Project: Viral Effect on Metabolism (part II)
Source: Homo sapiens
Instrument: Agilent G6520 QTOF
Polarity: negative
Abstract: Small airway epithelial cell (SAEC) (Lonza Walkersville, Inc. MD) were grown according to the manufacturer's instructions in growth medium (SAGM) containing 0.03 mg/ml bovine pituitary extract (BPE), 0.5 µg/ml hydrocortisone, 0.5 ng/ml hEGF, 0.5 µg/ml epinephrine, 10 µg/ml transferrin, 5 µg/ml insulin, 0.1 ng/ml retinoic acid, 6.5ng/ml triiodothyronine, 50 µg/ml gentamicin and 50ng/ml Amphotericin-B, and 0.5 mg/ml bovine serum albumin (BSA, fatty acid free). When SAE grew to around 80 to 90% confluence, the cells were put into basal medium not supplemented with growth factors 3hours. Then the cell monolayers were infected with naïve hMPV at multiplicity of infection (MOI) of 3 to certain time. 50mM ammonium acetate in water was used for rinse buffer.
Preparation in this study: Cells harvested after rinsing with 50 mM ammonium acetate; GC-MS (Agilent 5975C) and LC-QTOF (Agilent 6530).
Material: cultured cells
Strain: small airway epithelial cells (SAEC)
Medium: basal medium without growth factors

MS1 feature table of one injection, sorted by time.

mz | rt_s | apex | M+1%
487.276 | 707 | 1.4e3 | -
82.975 | 707 | 1.3e3 | -
430.970 | 707 | 1.2e3 | -
253.070 | 707 | 1.2e3 | -
497.273 | 707 | 1.1e3 | -
1062.019 | 707 | 9.8e2 | -
194.982 | 707 | 9.3e2 | -
408.277 | 708 | 9.0e2 | -
174.957 | 708 | 8.0e2 | -
261.126 | 708 | 7.9e2 | -
269.043 | 710 | 1.9e3 | -
253.217 | 711 | 1.2e3 | -
225.078 | 711 | 8.7e2 | -
277.009 | 712 | 1.3e3 | -
444.971 | 712 | 1.0e3 | -
289.072 | 713 | 1.4e3 | -
430.973 | 713 | 1.4e3 | -
180.949 | 713 | 1.2e3 | -
515.294 | 714 | 1.1e3 | -
339.027 | 715 | 1.3e3 | -
135.970 | 715 | 1.1e3 | -
354.855 | 715 | 8.4e2 | -
514.297 | 717 | 1.2e3 | -
253.068 | 717 | 9.1e2 | -
206.912 | 717 | 8.4e2 | -
511.306 | 717 | 8.3e2 | -
220.889 | 718 | 1.1e3 | -
132.994 | 718 | 8.9e2 | -
599.378 | 718 | 7.9e2 | -
156.986 | 719 | 1.0e3 | -
418.255 | 720 | 9.1e2 | -
417.267 | 721 | 9.7e2 | -
291.101 | 722 | 1.1e3 | -
345.092 | 723 | 1.1e3 | -
495.272 | 723 | 1.0e3 | -
489.288 | 724 | 1.2e3 | -
391.242 | 725 | 8.9e2 | -
269.248 | 726 | 8.2e2 | -
180.997 | 727 | 2.0e3 | -
265.148 | 727 | 9.0e2 | -
327.014 | 728 | 9.2e2 | -
261.055 | 728 | 8.9e2 | -
326.849 | 728 | 8.8e2 | -
517.282 | 728 | 8.3e2 | -
289.073 | 730 | 9.9e2 | -
475.297 | 730 | 9.8e2 | -
262.075 | 730 | 9.3e2 | -
663.345 | 731 | 1.1e3 | -
474.280 | 732 | 8.8e2 | -
460.298 | 734 | 9.4e2 | -
180.996 | 736 | 1.6e3 | -
289.078 | 736 | 9.6e2 | -
277.010 | 736 | 8.0e2 | -
130.993 | 737 | 1.7e3 | -
271.081 | 737 | 1.0e3 | -
529.286 | 737 | 7.8e2 | -
609.354 | 738 | 1.2e3 | -
665.334 | 738 | 1.0e3 | -
513.286 | 738 | 9.3e2 | -
289.074 | 740 | 1.1e3 | -
475.299 | 741 | 1.2e3 | -
517.282 | 741 | 1.0e3 | -
201.025 | 742 | 9.0e2 | -
417.270 | 743 | 1.2e3 | -
261.125 | 744 | 9.6e2 | -
248.053 | 744 | 9.2e2 | -
330.981 | 745 | 1.1e3 | -
347.210 | 745 | 1.0e3 | -
603.349 | 745 | 9.0e2 | -
277.009 | 745 | 8.8e2 | -
344.986 | 745 | 8.5e2 | -
325.019 | 746 | 1.7e3 | -
608.382 | 746 | 9.3e2 | -
174.954 | 746 | 9.0e2 | -
487.282 | 747 | 1.9e3 | -
215.037 | 747 | 1.1e3 | -
461.287 | 748 | 1.6e3 | -
257.046 | 748 | 1.2e3 | -
242.946 | 748 | 9.1e2 | -
345.089 | 749 | 1.2e3 | -
155.948 | 749 | 8.0e2 | -
94.980 | 750 | 8.8e2 | -
706.994 | 750 | 8.7e2 | -
262.074 | 751 | 9.4e2 | -
327.016 | 752 | 8.9e2 | -
529.280 | 752 | 8.3e2 | -
515.293 | 753 | 1.2e3 | -
194.984 | 753 | 8.3e2 | -
242.949 | 754 | 8.3e2 | -
116.998 | 755 | 1.0e3 | -
418.247 | 755 | 8.6e2 | -
274.054 | 756 | 1.8e3 | -
470.254 | 756 | 1.4e3 | -
253.069 | 756 | 1.0e3 | -
241.217 | 757 | 1.2e3 | -
196.995 | 757 | 1.2e3 | -
463.291 | 757 | 1.1e3 | -
665.339 | 757 | 9.3e2 | -
334.147 | 757 | 9.2e2 | -
488.278 | 757 | 8.8e2 | -
